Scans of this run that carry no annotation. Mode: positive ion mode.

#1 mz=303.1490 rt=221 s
(243.1313 : 100);
(123.0352 : 51);
(303.1498 : 47);
(244.1358 : 31);
(230.1226 : 29);
(215.1016 : 26);
(180.0888 : 25);
(288.1288 : 23);
(227.1030 : 22);
(180.1230 : 21);
(112.0681 : 19);
(179.1159 : 16);
(226.1066 : 13);
(164.0937 : 11);
(166.0752 : 11);
(175.0711 : 11);
(215.1376 : 11);
(120.0713 : 11);
(158.0864 : 11);
(138.0804 : 11);
(274.1078 : 10);
(108.0727 : 9);
(162.1132 : 9);
(148.0392 : 9);
(228.1110 : 9);
(200.1172 : 8);
(229.1158 : 8);
(267.1310 : 8)

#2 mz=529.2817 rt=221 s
(133.0756 : 100);
(177.0999 : 45);
(102.0598 : 44);
(144.0636 : 37);
(166.0780 : 24);
(146.0832 : 23);
(277.0816 : 22);
(481.2288 : 20);
(131.0535 : 20);
(124.0734 : 19);
(168.0928 : 18);
(138.0207 : 18);
(152.0493 : 16);
(160.0346 : 16);
(174.0616 : 15);
(188.0895 : 15);
(262.1127 : 14);
(218.0824 : 14);
(190.1014 : 14);
(196.0718 : 13);
(254.1238 : 13);
(232.1156 : 13);
(251.0679 : 13);
(525.2484 : 13);
(156.0664 : 12);
(206.7711 : 12);
(234.7823 : 12);
(109.0948 : 11)

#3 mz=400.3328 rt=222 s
(400.3336 : 100);
(398.3176 : 15);
(98.0908 : 1);
(115.9516 : 1)

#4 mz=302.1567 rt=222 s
(123.0370 : 100);
(243.1349 : 61);
(302.1555 : 61);
(112.0683 : 51);
(179.1181 : 31);
(244.1379 : 30);
(215.1045 : 30);
(180.0916 : 28);
(228.1088 : 25);
(230.1280 : 25);
(138.0822 : 20);
(166.0710 : 20);
(180.1225 : 20);
(141.0609 : 19);
(169.0504 : 19);
(148.0661 : 18);
(108.0749 : 17);
(173.0938 : 17);
(201.0917 : 16);
(229.1165 : 16);
(149.0544 : 15);
(178.1118 : 15);
(164.0960 : 15);
(213.0928 : 14);
(124.0376 : 14);
(197.0473 : 14);
(215.1354 : 13);
(181.0586 : 13)

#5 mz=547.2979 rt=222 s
(547.2919 : 100);
(144.0671 : 56);
(133.0795 : 50);
(102.0621 : 35);
(188.0907 : 31);
(422.2147 : 28);
(147.0309 : 27);
(146.0841 : 23);
(420.2058 : 22);
(177.1025 : 22);
(545.2896 : 22);
(233.0583 : 21);
(349.1624 : 19);
(168.0981 : 18);
(232.1196 : 18);
(406.1878 : 18);
(423.2326 : 18);
(210.1056 : 17);
(199.0810 : 16);
(196.0720 : 16);
(240.1068 : 16);
(124.0743 : 16);
(204.0636 : 15);
(419.1969 : 15);
(137.0512 : 15);
(155.0948 : 15);
(262.1101 : 15);
(481.2357 : 14)

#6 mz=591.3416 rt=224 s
(133.0820 : 100);
(177.1065 : 69);
(102.0641 : 50);
(124.0768 : 38);
(146.0880 : 33);
(155.0957 : 28);
(168.1018 : 22);
(144.0713 : 19);
(134.0856 : 17);
(175.0891 : 17);
(466.2306 : 15);
(111.0685 : 14);
(470.2502 : 13);
(232.1224 : 13);
(301.1478 : 13);
(113.0582 : 13);
(271.0902 : 13);
(157.0808 : 12);
(183.8452 : 12);
(525.2725 : 12);
(166.0855 : 12);
(160.0381 : 11);
(115.0723 : 11);
(299.1287 : 11);
(180.0974 : 10);
(254.1412 : 10);
(126.0883 : 10);
(393.1975 : 10)

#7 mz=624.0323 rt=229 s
(622.0284 : 100);
(540.0045 : 12);
(477.9891 : 5);
(558.0137 : 5);
(475.9920 : 3)

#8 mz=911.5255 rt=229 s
(911.5233 : 100);
(786.4385 : 13);
(787.4421 : 8);
(620.3467 : 6);
(788.4614 : 5);
(276.1729 : 5);
(494.2629 : 5);
(495.2686 : 5);
(166.0889 : 4);
(619.3477 : 4);
(909.5198 : 4);
(786.5947 : 3);
(155.0979 : 3);
(719.4006 : 3);
(785.9704 : 3);
(303.1714 : 3);
(173.1405 : 3);
(768.4208 : 3);
(201.1210 : 3);
(749.4250 : 3);
(326.9741 : 2);
(343.1634 : 2);
(596.3485 : 2);
(180.1008 : 2);
(619.3811 : 2);
(177.1109 : 2);
(476.2679 : 2);
(537.6486 : 2)

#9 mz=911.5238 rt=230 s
(911.5262 : 100);
(786.4359 : 15);
(787.4431 : 8);
(909.4965 : 5);
(303.1675 : 5);
(788.4396 : 4);
(659.3270 : 4);
(192.1067 : 4);
(270.2230 : 4);
(517.1530 : 4);
(221.1414 : 4);
(447.8779 : 4);
(180.1043 : 4);
(602.1680 : 4);
(476.2463 : 4);
(737.3608 : 4);
(227.0988 : 4);
(521.7468 : 4);
(336.1600 : 4);
(564.2219 : 4);
(250.8222 : 4);
(534.2431 : 4);
(377.0389 : 4);
(216.1508 : 4);
(894.5092 : 3);
(129.1031 : 3);
(252.1556 : 3);
(326.1048 : 3)

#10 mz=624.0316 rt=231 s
(622.0288 : 100);
(540.0048 : 12);
(477.9884 : 4);
(558.0152 : 4);
(475.9917 : 4);
(393.9688 : 3)

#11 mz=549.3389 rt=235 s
(422.2422 : 100);
(423.2459 : 43);
(255.1487 : 41);
(547.3268 : 31);
(424.2526 : 14);
(549.3362 : 11);
(256.1534 : 9);
(425.2549 : 9);
(299.1759 : 7);
(144.0778 : 7);
(272.1469 : 6);
(319.1427 : 5);
(231.1214 : 5);
(393.2070 : 5);
(102.0689 : 5);
(151.1109 : 5);
(275.0311 : 5);
(214.1477 : 4);
(271.1434 : 4);
(425.3022 : 4);
(465.2356 : 4);
(161.0833 : 4);
(154.0722 : 4);
(221.0646 : 4);
(426.2678 : 4);
(145.0329 : 4);
(180.1024 : 4);
(422.1720 : 4)

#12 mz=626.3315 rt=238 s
(501.2477 : 100);
(502.2513 : 38);
(623.0305 : 36);
(626.3303 : 33);
(336.1696 : 23);
(624.0312 : 14);
(483.2386 : 7);
(503.2520 : 7);
(541.0105 : 5);
(337.1734 : 4);
(428.1955 : 4);
(413.9730 : 4);
(484.2436 : 3);
(559.0179 : 3)

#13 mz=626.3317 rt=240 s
(501.2482 : 100);
(623.0298 : 72);
(502.2513 : 45);
(626.3308 : 29);
(624.0327 : 26);
(336.1694 : 17);
(483.2394 : 14);
(541.0101 : 11);
(503.2531 : 10);
(210.1119 : 10);
(337.1697 : 8);
(624.3054 : 7);
(622.0298 : 4);
(476.9932 : 4);
(500.2420 : 4);
(324.1695 : 3);
(478.9946 : 3);
(564.1482 : 3);
(166.0866 : 3);
(504.2554 : 3);
(192.0992 : 3)

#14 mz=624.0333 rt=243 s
(622.0291 : 100);
(540.0053 : 13);
(477.9883 : 6);
(558.0131 : 4);
(475.9921 : 3)

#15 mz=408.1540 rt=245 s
(263.0818 : 100);
(281.0908 : 29);
(264.0808 : 25);
(291.0750 : 21);
(309.0879 : 19);
(206.0832 : 15);
(408.1563 : 14);
(282.0928 : 13);
(205.0731 : 12);
(224.0628 : 12);
(362.1460 : 12);
(310.0851 : 9);
(207.0859 : 9);
(363.1511 : 9);
(186.0800 : 8);
(157.0971 : 8);
(123.1177 : 8);
(235.0861 : 8);
(154.0945 : 7);
(308.0901 : 7);
(126.0543 : 7);
(393.3217 : 7);
(211.1507 : 7);
(347.2789 : 7);
(120.0789 : 7);
(236.2569 : 7);
(289.1049 : 7);
(239.1898 : 7)

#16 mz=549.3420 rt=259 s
(180.1012 : 100);
(257.1638 : 62);
(134.0956 : 24);
(181.1047 : 23);
(258.1709 : 9);
(424.2579 : 8);
(299.1742 : 7);
(220.0727 : 6);
(245.1583 : 5);
(121.0900 : 5);
(363.1382 : 5);
(533.2806 : 5);
(239.1559 : 4);
(133.0866 : 4);
(123.1190 : 4);
(147.0411 : 4);
(215.1321 : 4);
(225.1351 : 4);
(297.1624 : 4);
(361.6751 : 4);
(259.0836 : 4);
(146.0954 : 4);
(166.1224 : 4);
(120.0811 : 4);
(227.0839 : 4);
(301.1619 : 4);
(397.8759 : 4);
(179.7890 : 4)

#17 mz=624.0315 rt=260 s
(622.0293 : 100);
(540.0050 : 13);
(477.9880 : 5);
(558.0159 : 4);
(475.9923 : 4);
(393.9695 : 3)

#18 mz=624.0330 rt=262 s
(622.0289 : 100);
(540.0041 : 11);
(477.9874 : 4);
(558.0140 : 4);
(393.9682 : 4);
(475.9922 : 3)

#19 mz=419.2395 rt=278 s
(419.2401 : 100);
(229.1322 : 32);
(119.0876 : 20);
(189.0284 : 19);
(289.1538 : 19);
(161.1352 : 18);
(295.1927 : 18);
(215.1795 : 18);
(245.0952 : 18);
(331.2269 : 18);
(107.0840 : 18);
(121.1042 : 18);
(130.0655 : 17);
(313.2082 : 17);
(203.1434 : 16);
(356.2671 : 15);
(252.1809 : 15);
(301.2274 : 14);
(214.0896 : 14);
(345.1964 : 13);
(151.0753 : 13);
(151.1134 : 13);
(190.0323 : 13);
(285.2277 : 13);
(357.2104 : 13);
(131.0687 : 12);
(417.2900 : 12);
(149.1211 : 12)

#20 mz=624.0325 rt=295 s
(622.0292 : 100);
(540.0051 : 13);
(477.9885 : 5);
(558.0156 : 3);
(455.9873 : 3)

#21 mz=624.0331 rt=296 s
(622.0286 : 100);
(540.0041 : 12);
(477.9875 : 6);
(558.0151 : 4);
(393.9690 : 3)

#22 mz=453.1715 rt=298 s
(413.2638 : 100);
(414.2658 : 38);
(185.1348 : 13);
(448.2415 : 13);
(410.1740 : 13);
(228.0705 : 12);
(199.1712 : 12);
(215.9055 : 12);
(227.1750 : 12);
(231.0370 : 12);
(274.1485 : 12);
(301.1137 : 12);
(317.0406 : 12);
(136.0906 : 11);
(218.1104 : 11);
(324.1372 : 11);
(300.0522 : 11);
(135.1091 : 11);
(143.0814 : 11);
(161.1310 : 11);
(119.0876 : 11);
(107.0874 : 10);
(299.1886 : 10);
(425.1017 : 10);
(97.0965 : 10);
(183.1496 : 10);
(149.0558 : 10);
(257.0273 : 10)

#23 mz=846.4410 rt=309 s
(437.1927 : 100);
(415.2095 : 90);
(119.0852 : 67);
(135.0800 : 47);
(281.1371 : 27);
(416.2145 : 16);
(120.0892 : 9);
(438.1988 : 6);
(434.1821 : 6);
(300.1114 : 6);
(129.0533 : 5);
(233.0730 : 5);
(367.1423 : 5);
(417.2141 : 5);
(432.2357 : 4);
(282.1412 : 4);
(397.1977 : 4);
(136.0835 : 4)

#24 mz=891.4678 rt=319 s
(437.1909 : 100);
(891.4676 : 86);
(622.0365 : 37);
(345.1755 : 27);
(395.1369 : 22);
(469.2596 : 21);
(670.6927 : 21);
(622.6354 : 20);
(605.7242 : 19);
(173.1300 : 19);
(182.1105 : 19);
(491.6684 : 19);
(507.0905 : 19);
(731.2957 : 18);
(435.3717 : 18);
(587.2623 : 18);
(362.0342 : 17);
(438.1922 : 17);
(450.0563 : 17);
(527.2414 : 16);
(289.8487 : 16);
(535.0291 : 16);
(181.1000 : 16);
(582.0092 : 15);
(269.1001 : 15);
(413.2428 : 15);
(462.9661 : 15);
(481.2678 : 15)

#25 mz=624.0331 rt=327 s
(622.0287 : 100);
(540.0050 : 12);
(477.9881 : 4);
(558.0165 : 4);
(475.9919 : 3)

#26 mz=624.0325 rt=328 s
(622.0294 : 100);
(540.0048 : 14);
(477.9886 : 6);
(558.0142 : 5);
(393.9703 : 3);
(475.9922 : 3)

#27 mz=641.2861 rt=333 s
(166.0387 : 100);
(233.0758 : 46);
(300.1101 : 22);
(196.0833 : 16);
(438.1901 : 15);
(119.0865 : 14);
(437.1871 : 13);
(135.0828 : 12);
(367.1465 : 11);
(177.1105 : 10);
(124.0814 : 10);
(133.1018 : 9);
(136.0812 : 9);
(278.0224 : 9);
(380.2065 : 9);
(165.9839 : 9);
(193.1080 : 9);
(234.0619 : 9);
(294.8787 : 9);
(133.0837 : 8);
(456.0971 : 8);
(157.0371 : 8);
(251.1590 : 8);
(195.1492 : 8);
(442.2418 : 8);
(144.0291 : 8);
(354.0604 : 8);
(378.7312 : 8)

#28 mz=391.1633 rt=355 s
(391.1615 : 100);
(329.1837 : 20);
(149.0224 : 19);
(283.9667 : 14);
(192.1122 : 13);
(302.0075 : 12);
(135.0815 : 11);
(317.0050 : 11);
(158.0176 : 11);
(313.9475 : 11);
(154.0820 : 10);
(306.9848 : 10);
(383.2280 : 10);
(159.0237 : 10);
(220.9257 : 10);
(177.0859 : 10);
(207.9910 : 10);
(142.9482 : 10);
(245.0756 : 10);
(208.1630 : 9);
(290.9224 : 9);
(123.9939 : 9);
(115.9545 : 9);
(247.0993 : 9);
(216.9961 : 9);
(319.8604 : 9);
(165.0098 : 9);
(198.0562 : 9)

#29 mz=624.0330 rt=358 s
(622.0292 : 100);
(540.0052 : 11);
(477.9885 : 4);
(558.0156 : 4)

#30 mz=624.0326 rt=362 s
(622.0291 : 100);
(540.0053 : 11);
(558.0159 : 5);
(477.9888 : 5)

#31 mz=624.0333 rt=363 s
(622.0291 : 100);
(540.0049 : 14);
(477.9873 : 6);
(558.0165 : 4);
(455.9869 : 3);
(475.9919 : 3);
(393.9699 : 3)

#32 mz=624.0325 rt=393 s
(622.0294 : 100);
(540.0055 : 13);
(477.9886 : 7);
(558.0155 : 5)

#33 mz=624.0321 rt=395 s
(622.0292 : 100);
(540.0048 : 13);
(477.9872 : 5);
(558.0148 : 5);
(475.9916 : 3)

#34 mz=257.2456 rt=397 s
(196.0992 : 100);
(203.1059 : 44);
(189.0918 : 35);
(188.0834 : 32);
(226.1082 : 30);
(205.1055 : 29);
(197.1037 : 24);
(207.0932 : 18);
(191.1084 : 16);
(181.0770 : 15);
(217.1018 : 14);
(183.0890 : 14);
(174.0653 : 14);
(195.0913 : 13);
(210.0928 : 11);
(180.0716 : 10);
(190.0969 : 10);
(169.0788 : 9);
(176.0849 : 7);
(157.0759 : 7);
(185.1073 : 7);
(182.0842 : 7);
(133.0766 : 7);
(208.1008 : 6);
(219.0891 : 6);
(168.0743 : 6);
(170.0860 : 6);
(232.0858 : 6)

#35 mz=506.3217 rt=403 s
(506.3188 : 100);
(195.0005 : 19);
(314.2683 : 12);
(149.1334 : 12);
(185.0861 : 12);
(281.7004 : 10);
(343.1313 : 10);
(488.3245 : 9);
(197.1379 : 9);
(121.1004 : 9);
(296.0372 : 9);
(489.3309 : 9);
(201.0382 : 9);
(399.9961 : 9);
(155.0187 : 9);
(277.2840 : 9);
(282.0308 : 9);
(283.1134 : 9);
(319.2884 : 9);
(445.1982 : 9);
(165.0875 : 9);
(223.1294 : 9);
(104.1033 : 8);
(170.0965 : 8);
(192.1481 : 8);
(110.1054 : 8);
(181.0439 : 8);
(265.1368 : 8)

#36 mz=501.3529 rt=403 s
(501.3513 : 100);
(499.3117 : 23);
(499.3718 : 19);
(268.1228 : 16);
(499.4919 : 15);
(299.2573 : 15);
(351.1716 : 14);
(141.0887 : 14);
(205.0916 : 14);
(218.1426 : 14);
(485.3596 : 14);
(444.0079 : 13);
(101.0593 : 13);
(257.1930 : 13);
(427.2189 : 13);
(119.0876 : 13);
(240.9051 : 13);
(406.1497 : 13);
(146.0617 : 13);
(211.0178 : 12);
(323.9261 : 12);
(359.2523 : 12);
(365.1803 : 12);
(389.7423 : 12);
(499.4520 : 12);
(185.9308 : 12);
(258.1406 : 12);
(363.1433 : 12)

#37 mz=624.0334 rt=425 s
(622.0292 : 100);
(540.0051 : 10);
(477.9882 : 5);
(558.0150 : 3)

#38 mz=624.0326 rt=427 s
(622.0290 : 100);
(540.0058 : 13);
(477.9889 : 5);
(558.0149 : 4)

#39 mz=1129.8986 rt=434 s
(359.2939 : 100);
(360.2969 : 27);
(341.2823 : 14);
(342.2859 : 6);
(323.2728 : 6);
(195.1372 : 5);
(223.1694 : 4);
(177.1628 : 4);
(169.1228 : 4);
(209.1532 : 4);
(245.2249 : 4);
(163.1485 : 4);
(149.1321 : 3);
(361.3013 : 3);
(135.1172 : 3);
(263.2000 : 3)

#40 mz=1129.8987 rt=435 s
(359.2935 : 100);
(360.2967 : 21);
(341.2834 : 16);
(323.2714 : 6);
(177.1632 : 6);
(237.1831 : 5);
(195.1373 : 5);
(191.1774 : 4);
(361.2983 : 4);
(245.2253 : 4);
(263.1989 : 4);
(342.2857 : 4);
(181.1225 : 4);
(209.1527 : 4);
(223.1683 : 3);
(736.5931 : 3);
(249.1846 : 3);
(151.1491 : 3);
(109.1011 : 3)

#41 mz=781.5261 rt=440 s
(781.5257 : 100);
(351.1604 : 17);
(347.1667 : 13);
(341.2854 : 12);
(413.2146 : 11);
(180.1024 : 11);
(349.2383 : 9);
(353.2233 : 9);
(455.3098 : 9);
(399.1736 : 8);
(138.1014 : 8);
(185.0482 : 8);
(167.0871 : 8);
(213.2441 : 8);
(257.1101 : 8);
(359.2953 : 8);
(463.3427 : 8);
(273.2145 : 8);
(407.1198 : 8);
(415.3751 : 8);
(353.1673 : 7);
(119.0876 : 7);
(321.2389 : 7);
(497.8141 : 7);
(555.5959 : 7);
(193.1109 : 7);
(456.3564 : 7);
(159.0789 : 7)

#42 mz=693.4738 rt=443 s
(693.4742 : 100);
(301.1323 : 3);
(644.3831 : 3);
(622.0197 : 3);
(479.7009 : 3);
(365.1347 : 3);
(137.0197 : 3);
(155.0979 : 3);
(121.1004 : 3);
(134.0933 : 3);
(520.6714 : 3);
(566.6989 : 3);
(163.8119 : 3);
(689.8020 : 3);
(271.1420 : 3);
(102.0669 : 3);
(135.1161 : 3);
(325.6779 : 3);
(593.0620 : 3);
(528.0497 : 3);
(327.1359 : 2);
(336.2002 : 2);
(159.0890 : 2);
(419.1830 : 2);
(691.3721 : 2);
(146.0918 : 2);
(117.0896 : 2);
(155.0731 : 2)

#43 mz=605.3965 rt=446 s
(605.3957 : 100);
(327.2087 : 4);
(307.2141 : 2);
(273.1336 : 2);
(301.1292 : 2);
(302.1274 : 2);
(603.3130 : 2);
(207.0486 : 2);
(307.2503 : 2);
(341.1787 : 2);
(118.0781 : 1);
(133.0846 : 1);
(409.7653 : 1);
(542.1373 : 1);
(351.6966 : 1);
(415.2331 : 1);
(161.0864 : 1);
(321.2416 : 1);
(591.4881 : 1);
(594.0191 : 1);
(109.0955 : 1);
(433.2451 : 1);
(480.1018 : 1);
(492.7098 : 1);
(520.7439 : 1);
(311.8279 : 1);
(320.2112 : 1);
(495.5730 : 1)

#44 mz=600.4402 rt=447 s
(301.1276 : 100);
(415.2341 : 40);
(133.0787 : 37);
(283.2456 : 35);
(177.1060 : 26);
(323.2462 : 22);
(302.1288 : 20);
(324.2387 : 19);
(221.1286 : 18);
(327.1837 : 14);
(371.2160 : 14);
(313.1421 : 13);
(416.2404 : 13);
(452.2524 : 12);
(319.2104 : 12);
(210.7892 : 11);
(280.2155 : 10);
(417.2347 : 10);
(247.2309 : 10);
(284.2568 : 10);
(196.1012 : 9);
(93.0471 : 9);
(135.0713 : 9);
(143.1037 : 9);
(331.1062 : 9);
(160.0060 : 9);
(180.1092 : 9);
(115.0687 : 9)

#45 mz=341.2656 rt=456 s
(341.2648 : 100);
(137.0895 : 9);
(339.2650 : 9);
(164.1071 : 9);
(199.1599 : 9);
(173.1352 : 9);
(201.0156 : 9);
(118.8990 : 8);
(268.1293 : 8);
(104.9751 : 8);
(105.0729 : 8);
(211.0582 : 8);
(213.1222 : 8);
(135.1138 : 8);
(190.0926 : 8);
(223.0967 : 8);
(259.1923 : 8);
(133.1112 : 8);
(171.1350 : 7);
(279.1174 : 7);
(243.1873 : 7);
(148.1205 : 7);
(187.1497 : 7);
(203.1179 : 7);
(313.1909 : 7);
(322.2182 : 7);
(324.3272 : 7);
(156.1418 : 7)

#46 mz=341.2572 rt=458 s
(339.2117 : 100);
(321.2033 : 41);
(341.2558 : 32);
(322.2082 : 10);
(273.1259 : 9);
(241.1000 : 8);
(135.1173 : 6);
(169.0131 : 6);
(331.2177 : 6);
(339.6525 : 5);
(223.1330 : 5);
(323.2231 : 5);
(199.1440 : 5);
(204.0632 : 5);
(218.1609 : 5);
(171.0841 : 5);
(223.2013 : 5);
(248.2385 : 5);
(266.1445 : 5);
(307.2007 : 5);
(219.1721 : 5);
(295.8524 : 5);
(101.0549 : 4);
(192.2317 : 4);
(273.0964 : 4);
(191.1722 : 4);
(338.2034 : 4);
(54.9510 : 4)

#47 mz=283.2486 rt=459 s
(135.1092 : 100);
(107.0793 : 84);
(149.1236 : 67);
(121.0945 : 62);
(163.1387 : 59);
(139.1035 : 39);
(95.0799 : 34);
(109.0955 : 34);
(97.0592 : 33);
(93.0647 : 27);
(177.1543 : 25);
(153.1187 : 24);
(247.2271 : 22);
(97.0956 : 22);
(91.0497 : 20);
(167.1337 : 17);
(191.1686 : 16);
(125.0898 : 16);
(111.0749 : 16);
(136.1119 : 16);
(123.1090 : 13);
(181.1464 : 12);
(205.1812 : 12);
(150.1258 : 10);
(195.1640 : 10);
(111.1113 : 9);
(122.0963 : 9);
(105.0639 : 8)

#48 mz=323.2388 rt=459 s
(323.2375 : 100);
(163.1371 : 54);
(121.0939 : 53);
(135.1077 : 50);
(149.1241 : 46);
(139.1048 : 40);
(177.1544 : 37);
(107.0801 : 36);
(265.2368 : 34);
(247.2287 : 34);
(191.1696 : 33);
(205.1824 : 30);
(111.0721 : 29);
(209.1777 : 25);
(167.1329 : 25);
(321.1925 : 24);
(93.0648 : 19);
(181.1486 : 19);
(91.0493 : 18);
(195.1608 : 18);
(111.1071 : 18);
(95.0803 : 18);
(153.1193 : 17);
(123.1085 : 17);
(97.0955 : 16);
(168.1398 : 16);
(109.0955 : 16);
(182.1509 : 13)

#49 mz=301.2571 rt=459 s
(149.1225 : 100);
(181.1498 : 65);
(221.0568 : 44);
(95.0765 : 38);
(227.1163 : 37);
(195.1670 : 36);
(141.1187 : 36);
(185.1435 : 36);
(119.0941 : 35);
(211.1303 : 34);
(235.2122 : 34);
(283.1412 : 34);
(111.0734 : 33);
(184.1010 : 32);
(205.1775 : 32);
(161.0820 : 32);
(247.2307 : 32);
(254.1087 : 32);
(229.0285 : 31);
(257.1150 : 31);
(111.1132 : 31);
(201.1540 : 31);
(156.9863 : 30);
(107.0784 : 30);
(135.1110 : 30);
(176.9863 : 29);
(225.0720 : 29);
(123.1078 : 28)

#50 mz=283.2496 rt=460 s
(135.1089 : 100);
(121.0940 : 71);
(149.1239 : 67);
(107.0794 : 66);
(163.1379 : 47);
(95.0800 : 37);
(93.0649 : 36);
(109.0945 : 33);
(97.0589 : 33);
(139.1033 : 32);
(153.1177 : 28);
(125.0887 : 25);
(111.0735 : 22);
(177.1535 : 21);
(111.1096 : 21);
(97.0956 : 20);
(167.1331 : 16);
(91.0489 : 16);
(136.1122 : 15);
(247.2287 : 15);
(191.1679 : 14);
(181.1478 : 12);
(105.0630 : 12);
(150.1277 : 11);
(108.0821 : 11);
(137.1227 : 10);
(195.1619 : 9);
(123.1092 : 9)

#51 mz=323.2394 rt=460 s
(247.2274 : 100);
(135.1072 : 93);
(163.1399 : 78);
(149.1225 : 77);
(265.2389 : 61);
(121.0945 : 52);
(107.0796 : 49);
(111.0727 : 45);
(95.0812 : 44);
(93.0665 : 38);
(139.1004 : 38);
(167.1305 : 37);
(177.1550 : 34);
(181.1475 : 34);
(205.1845 : 33);
(191.1679 : 31);
(97.0610 : 31);
(248.2289 : 30);
(153.1206 : 29);
(111.1110 : 28);
(164.1378 : 27);
(195.1673 : 26);
(109.0941 : 25);
(143.1003 : 24);
(182.1516 : 23);
(321.1858 : 23);
(97.0969 : 21);
(266.2416 : 20)

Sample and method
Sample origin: Homo sapiens
Acquired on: maXis
Preparation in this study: C18 reversed-phase LC-MS/MS, positive polarity, maXis instrument.
Method: C18 LC-MS/MS, positive mode, maXis
Clinical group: inflammatory bowel disease
Material: stool
Dataset: IBD Biobank Stool Samples - C18-LC-MS/MS Positive Polarity
Repository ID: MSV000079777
